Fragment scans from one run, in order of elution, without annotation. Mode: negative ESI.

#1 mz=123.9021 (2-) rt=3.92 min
mz,intensity
50.523,1
54.068,1
57.584,1
59.655,1
70.288,1
91.632,3
94.362,2
98.200,1
99.741,1
123.902,100
135.422,2

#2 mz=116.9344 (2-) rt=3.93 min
mz,intensity
99.926,100

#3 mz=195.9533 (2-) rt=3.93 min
mz,intensity
61.988,7
110.645,2
110.976,100
160.842,10
195.953,2
200.710,2

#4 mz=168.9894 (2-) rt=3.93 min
mz,intensity
57.189,9
64.493,9
74.149,10
79.232,10
80.992,11
91.631,11
91.634,19
99.409,9
102.492,13
105.509,12
129.183,10
156.399,11
167.013,11
168.990,100

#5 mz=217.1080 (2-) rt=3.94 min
mz,intensity
59.917,3
60.051,3
66.932,4
70.502,3
84.527,3
87.045,8
114.206,4
131.035,100
137.025,66
138.635,4
151.085,4
159.067,16
165.308,4
217.108,64

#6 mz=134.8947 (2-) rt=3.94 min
mz,intensity
50.368,2
57.305,2
77.418,2
99.689,2
101.417,2
102.094,2
108.085,2
110.205,2
110.911,3
117.630,3
121.623,2
134.895,100
139.697,3
147.186,2

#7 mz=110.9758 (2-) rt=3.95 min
mz,intensity
79.957,9
80.965,1
95.952,2
110.976,100

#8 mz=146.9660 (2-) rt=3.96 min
mz,intensity
61.988,100

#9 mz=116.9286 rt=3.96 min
mz,intensity
99.926,10
116.929,100

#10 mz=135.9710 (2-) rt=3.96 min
mz,intensity
79.957,1
80.965,6
105.960,2
109.942,4
113.455,1
135.971,100

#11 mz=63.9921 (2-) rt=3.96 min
mz,intensity
63.992,100

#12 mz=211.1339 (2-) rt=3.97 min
mz,intensity
55.202,7
65.278,7
70.435,8
88.836,7
89.503,7
91.632,13
91.634,8
101.319,7
124.730,8
167.144,33
186.727,8
187.637,8
211.134,100
221.416,9

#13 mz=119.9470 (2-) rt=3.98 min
mz,intensity
61.988,100
66.595,4
66.960,3
79.855,3
84.929,3
85.578,3
87.306,4
97.513,3
100.183,4
109.390,4
117.765,4
119.947,4
128.053,4
135.071,4

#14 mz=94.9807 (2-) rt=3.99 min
mz,intensity
55.493,1
61.269,1
64.424,1
79.957,25
87.674,1
94.981,100

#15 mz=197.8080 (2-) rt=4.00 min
mz,intensity
160.842,36
162.839,100
197.808,89

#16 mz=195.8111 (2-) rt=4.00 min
mz,intensity
91.633,2
103.920,8
110.976,16
160.842,100
195.811,55

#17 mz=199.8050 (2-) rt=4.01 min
mz,intensity
53.167,15
67.711,15
77.839,18
82.385,16
107.000,16
117.873,16
162.839,68
164.836,73
167.670,15
168.799,16
179.285,15
180.266,15
182.112,15
199.805,100

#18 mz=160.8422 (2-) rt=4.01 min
mz,intensity
61.012,14
90.829,13
91.633,23
102.273,14
102.950,14
109.117,16
121.507,17
123.902,61
125.900,98
126.304,17
126.615,14
127.005,16
156.571,14
160.842,100

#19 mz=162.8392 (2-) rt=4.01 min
mz,intensity
61.988,76
71.154,14
76.497,13
92.311,12
94.011,13
95.126,14
108.901,12
114.613,14
116.921,100
125.900,17
151.910,13
162.839,83
174.754,13
180.430,13

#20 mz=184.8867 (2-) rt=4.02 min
mz,intensity
61.790,58
72.977,58
74.031,60
91.634,100
102.965,60
106.956,65
110.890,59
118.420,63
122.057,55
150.436,70
161.016,76
169.761,65
178.430,66
187.808,72

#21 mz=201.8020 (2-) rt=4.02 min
mz,intensity
54.487,7
68.121,6
69.401,6
77.845,6
88.881,6
90.818,7
111.885,9
116.929,100
128.890,7
178.893,7
181.184,9
184.865,11
217.606,8
223.014,9

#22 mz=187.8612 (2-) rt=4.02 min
mz,intensity
54.667,3
57.225,3
59.909,3
61.988,12
63.609,3
87.601,3
100.000,3
109.513,3
125.900,4
132.644,3
141.868,100
159.879,30
166.718,3
187.862,15

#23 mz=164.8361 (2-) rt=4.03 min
mz,intensity
55.315,18
59.903,17
60.397,18
64.774,19
77.902,19
120.021,18
121.030,87
122.933,19
125.789,19
149.010,38
158.146,23
159.424,17
164.837,100
168.204,23

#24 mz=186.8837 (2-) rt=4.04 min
mz,intensity
58.747,46
61.988,58
62.349,49
73.662,49
83.654,50
84.687,55
91.634,100
101.929,46
103.530,49
123.394,48
128.045,55
132.010,52
148.718,50
174.919,56

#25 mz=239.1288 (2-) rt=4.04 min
mz,intensity
52.097,3
91.022,10
101.061,4
154.064,22
167.144,8
195.139,63
223.029,100

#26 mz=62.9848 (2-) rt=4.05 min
mz,intensity
62.985,100
62.992,31

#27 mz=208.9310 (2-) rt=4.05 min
mz,intensity
52.987,75
54.189,73
55.635,80
58.594,76
59.013,78
79.333,82
91.087,74
91.634,84
92.121,100
110.658,76
124.096,86
131.122,82
147.790,100
181.063,83

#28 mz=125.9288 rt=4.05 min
mz,intensity
55.154,2
58.759,1
68.567,1
76.175,1
91.492,1
103.360,1
111.067,2
113.262,1
125.929,100

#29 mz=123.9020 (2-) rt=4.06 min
mz,intensity
54.745,1
56.484,1
58.213,1
65.134,1
65.364,1
66.204,1
66.663,1
71.358,1
72.727,1
83.046,1
87.073,1
120.661,1
122.352,1
123.902,100

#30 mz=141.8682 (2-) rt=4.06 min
mz,intensity
72.729,4
75.913,4
94.953,4
99.926,100
100.071,4
106.179,4
106.847,4
109.934,51
119.769,5
138.308,5
139.167,4
141.869,6
147.392,4
159.865,5

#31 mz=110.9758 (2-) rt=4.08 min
mz,intensity
79.957,8
80.965,1
95.952,2
110.976,100

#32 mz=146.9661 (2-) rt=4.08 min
mz,intensity
61.988,100
146.966,2

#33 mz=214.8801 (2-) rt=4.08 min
mz,intensity
61.988,14
80.694,3
91.991,3
116.949,4
122.894,95
145.002,5
165.139,5
168.887,54
171.227,4
186.898,100
203.586,4
206.926,4
219.892,4
224.539,4

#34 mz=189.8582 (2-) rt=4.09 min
mz,intensity
61.988,16
109.297,2
141.426,2
143.865,100
161.876,28
189.858,9

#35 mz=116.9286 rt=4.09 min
mz,intensity
99.926,11
116.929,100

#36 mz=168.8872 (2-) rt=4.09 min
mz,intensity
61.988,9
122.894,100
125.097,5
186.898,3

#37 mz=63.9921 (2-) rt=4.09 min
mz,intensity
63.992,100

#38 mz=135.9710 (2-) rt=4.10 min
mz,intensity
78.317,1
80.965,7
105.845,1
105.961,2
109.942,4
135.971,100
145.217,1

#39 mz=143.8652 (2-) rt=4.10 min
mz,intensity
50.913,4
55.148,4
55.651,4
61.390,4
61.988,50
64.995,4
65.185,4
70.440,4
72.334,4
81.991,4
106.950,4
143.865,100
160.054,5
161.876,22

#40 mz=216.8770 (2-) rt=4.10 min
mz,intensity
50.895,3
61.988,13
87.045,5
93.034,5
124.891,80
131.035,100
133.639,3
136.787,4
137.025,52
141.056,6
151.615,3
159.067,7
170.885,31
188.895,80

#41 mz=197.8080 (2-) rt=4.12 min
mz,intensity
112.972,2
160.842,37
162.839,100
197.808,76

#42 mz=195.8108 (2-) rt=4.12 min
mz,intensity
61.988,13
76.964,2
77.021,2
91.633,5
99.840,2
103.920,4
107.557,3
110.976,100
131.062,2
139.405,2
148.151,2
155.132,2
160.842,39
195.811,20

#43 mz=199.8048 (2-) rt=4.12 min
mz,intensity
54.345,14
54.902,13
57.165,15
61.989,13
70.973,13
74.663,17
75.603,14
97.878,14
113.368,14
128.195,14
134.939,19
162.839,27
164.836,28
199.806,100

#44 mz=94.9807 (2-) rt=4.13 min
mz,intensity
52.265,1
56.184,1
64.627,1
69.816,1
73.514,1
79.073,1
79.957,25
83.160,1
85.704,1
91.648,1
92.182,1
93.390,1
94.981,100
111.816,1

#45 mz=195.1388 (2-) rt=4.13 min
mz,intensity
103.920,2
158.847,2
160.842,100
195.139,4

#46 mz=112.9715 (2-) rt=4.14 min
mz,intensity
57.960,1
68.250,1
68.995,11
74.915,1
80.709,1
81.953,9
81.990,1
85.400,1
91.632,5
101.529,1
108.100,1
112.972,100
127.747,1

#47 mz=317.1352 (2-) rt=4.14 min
mz,intensity
61.988,100
80.863,7
89.729,8
90.326,7
119.032,7
121.884,7
123.894,8
146.966,16
151.342,7
177.639,7
188.767,7
191.961,8
231.685,8
319.693,9

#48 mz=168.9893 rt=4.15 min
mz,intensity
122.894,100
168.990,41

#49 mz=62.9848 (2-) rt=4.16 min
mz,intensity
62.985,100
62.992,31

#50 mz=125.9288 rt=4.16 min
mz,intensity
50.003,1
112.528,1
125.929,100

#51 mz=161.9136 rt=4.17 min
mz,intensity
115.921,100
161.914,25

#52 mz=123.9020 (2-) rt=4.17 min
mz,intensity
55.998,1
57.242,1
64.067,1
71.223,1
73.637,1
75.463,1
109.293,1
123.902,100
128.816,1
128.955,1
140.980,1

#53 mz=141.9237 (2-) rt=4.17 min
mz,intensity
58.927,4
61.912,4
72.208,4
91.633,7
99.926,100
107.998,4
109.734,4
109.934,57
111.137,3
114.749,4
114.916,4
141.924,33
152.912,4
155.520,4

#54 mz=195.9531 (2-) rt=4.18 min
mz,intensity
61.988,3
103.920,7
110.976,27
158.847,3
160.842,100

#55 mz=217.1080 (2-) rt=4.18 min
mz,intensity
87.045,5
91.632,4
93.034,5
100.099,3
102.720,4
124.891,46
127.764,3
131.035,100
137.025,59
141.728,4
159.066,14
170.884,17
188.895,44
217.108,50

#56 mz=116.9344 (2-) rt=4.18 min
mz,intensity
99.926,78
116.935,100

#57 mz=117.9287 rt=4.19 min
mz,intensity
60.072,2
100.926,9
114.952,2
117.929,100

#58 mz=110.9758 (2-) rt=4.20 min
mz,intensity
79.957,8
80.965,2
95.952,2
110.976,100

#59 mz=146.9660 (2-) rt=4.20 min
mz,intensity
61.988,100
146.966,2

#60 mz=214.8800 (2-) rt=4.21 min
mz,intensity
61.988,15
122.894,100
168.887,38
186.898,98

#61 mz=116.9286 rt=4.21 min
mz,intensity
99.926,10
116.929,100

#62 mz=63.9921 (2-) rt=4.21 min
mz,intensity
63.992,100

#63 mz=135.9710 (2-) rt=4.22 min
mz,intensity
79.957,1
80.965,8
91.632,1
105.960,3
109.942,5
135.971,100

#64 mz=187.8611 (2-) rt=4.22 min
mz,intensity
61.988,12
141.868,100
159.879,19
187.861,7

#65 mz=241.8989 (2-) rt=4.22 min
mz,intensity
61.988,10
103.920,93
149.913,100
167.924,6
195.906,48
213.917,41

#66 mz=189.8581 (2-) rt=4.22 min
mz,intensity
61.988,12
143.865,100
161.876,29
189.859,10

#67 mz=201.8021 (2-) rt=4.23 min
mz,intensity
116.929,17
164.836,100
166.833,35
201.802,73

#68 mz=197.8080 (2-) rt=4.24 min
mz,intensity
60.098,2
73.816,2
77.141,2
95.772,3
103.744,2
105.942,2
112.972,3
119.366,2
160.842,39
162.839,100
179.675,3
180.413,2
182.602,3
197.808,82

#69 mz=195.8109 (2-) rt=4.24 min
mz,intensity
103.920,7
110.976,7
160.842,100
195.811,56

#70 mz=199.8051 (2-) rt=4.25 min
mz,intensity
162.839,97
164.836,93
199.805,100

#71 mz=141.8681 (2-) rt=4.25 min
mz,intensity
55.743,2
61.668,2
77.033,2
79.234,2
80.242,2
91.633,4
99.926,44
102.913,2
109.764,2
109.934,35
113.590,2
141.868,100
159.879,26

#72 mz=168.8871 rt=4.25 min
mz,intensity
122.894,100
168.887,4

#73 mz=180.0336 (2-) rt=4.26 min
mz,intensity
61.988,3
79.957,95
94.981,3
95.242,3
99.685,3
109.105,3
116.072,52
134.495,3
141.868,17
143.865,19
159.879,3
161.876,4
180.034,100
195.892,3

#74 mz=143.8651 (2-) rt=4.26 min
mz,intensity
60.000,7
61.988,36
62.257,7
78.623,7
78.976,7
79.299,6
80.833,7
85.796,7
99.492,8
117.605,7
136.314,8
139.792,7
143.865,100
161.876,38

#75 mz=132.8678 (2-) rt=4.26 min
mz,intensity
54.611,3
58.432,4
59.008,3
69.824,3
70.634,3
74.074,3
82.298,3
83.665,3
91.634,7
95.606,3
101.303,3
128.118,3
132.868,100

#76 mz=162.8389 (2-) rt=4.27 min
mz,intensity
61.988,3
116.921,2
162.839,100

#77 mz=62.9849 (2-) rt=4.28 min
mz,intensity
62.985,100
62.992,31

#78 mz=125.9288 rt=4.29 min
mz,intensity
62.039,1
79.874,1
114.885,2
125.929,100

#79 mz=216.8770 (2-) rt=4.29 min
mz,intensity
61.988,10
76.866,3
87.045,4
90.233,3
93.035,3
96.960,3
102.145,3
124.891,84
131.035,75
137.025,48
168.853,3
170.884,30
188.895,100
223.470,3

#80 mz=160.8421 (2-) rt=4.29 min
mz,intensity
60.594,3
76.777,3
87.857,3
91.564,3
91.633,4
98.101,2
103.670,3
123.902,5
125.900,28
127.621,3
127.818,2
130.978,3
137.706,3
160.842,100

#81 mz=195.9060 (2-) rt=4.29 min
mz,intensity
103.920,8
110.976,6
158.847,2
160.842,100

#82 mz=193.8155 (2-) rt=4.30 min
mz,intensity
50.902,9
51.282,9
51.410,9
62.498,15
63.498,10
69.344,11
70.585,11
76.386,12
106.872,11
142.723,12
158.847,100
174.736,14
193.816,69

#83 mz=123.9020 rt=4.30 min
mz,intensity
98.094,1
108.025,1
123.902,100

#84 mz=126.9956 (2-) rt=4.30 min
mz,intensity
88.780,2
91.631,2
91.634,4
96.456,2
101.123,2
102.398,2
103.191,2
104.166,2
111.389,3
118.719,3
121.175,3
121.670,3
126.996,100
149.456,3

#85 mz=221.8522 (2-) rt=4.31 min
mz,intensity
57.370,64
60.101,67
61.300,65
61.988,66
63.358,60
69.982,75
91.007,79
93.911,64
95.185,77
97.525,67
104.986,64
159.887,100
164.870,81
231.584,79

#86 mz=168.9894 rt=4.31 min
mz,intensity
122.894,100
168.990,34

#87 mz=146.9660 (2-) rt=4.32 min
mz,intensity
61.988,100
146.966,2

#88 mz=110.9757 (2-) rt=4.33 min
mz,intensity
79.957,9
80.965,2
95.952,2
110.976,100

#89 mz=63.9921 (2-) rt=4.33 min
mz,intensity
63.992,100

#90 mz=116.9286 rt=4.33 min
mz,intensity
99.926,12
116.929,100

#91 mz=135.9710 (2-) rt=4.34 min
mz,intensity
59.052,1
75.933,1
77.611,1
80.965,7
104.920,1
105.960,3
109.414,1
109.942,6
111.864,1
120.201,1
135.971,100
153.809,1
154.646,1

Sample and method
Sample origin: Mus musculus
MS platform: Thermo Exactive Plus Orbitrap
Genotype: wild type
Material: bone marrow-derived macrophages
Method: HILIC, negative mode
Time: 9 h
Treatment: LPS
Run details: chromatography: HILIC; XBridge BEH Amide (150 x 2.1mm, 2.5um)
Project: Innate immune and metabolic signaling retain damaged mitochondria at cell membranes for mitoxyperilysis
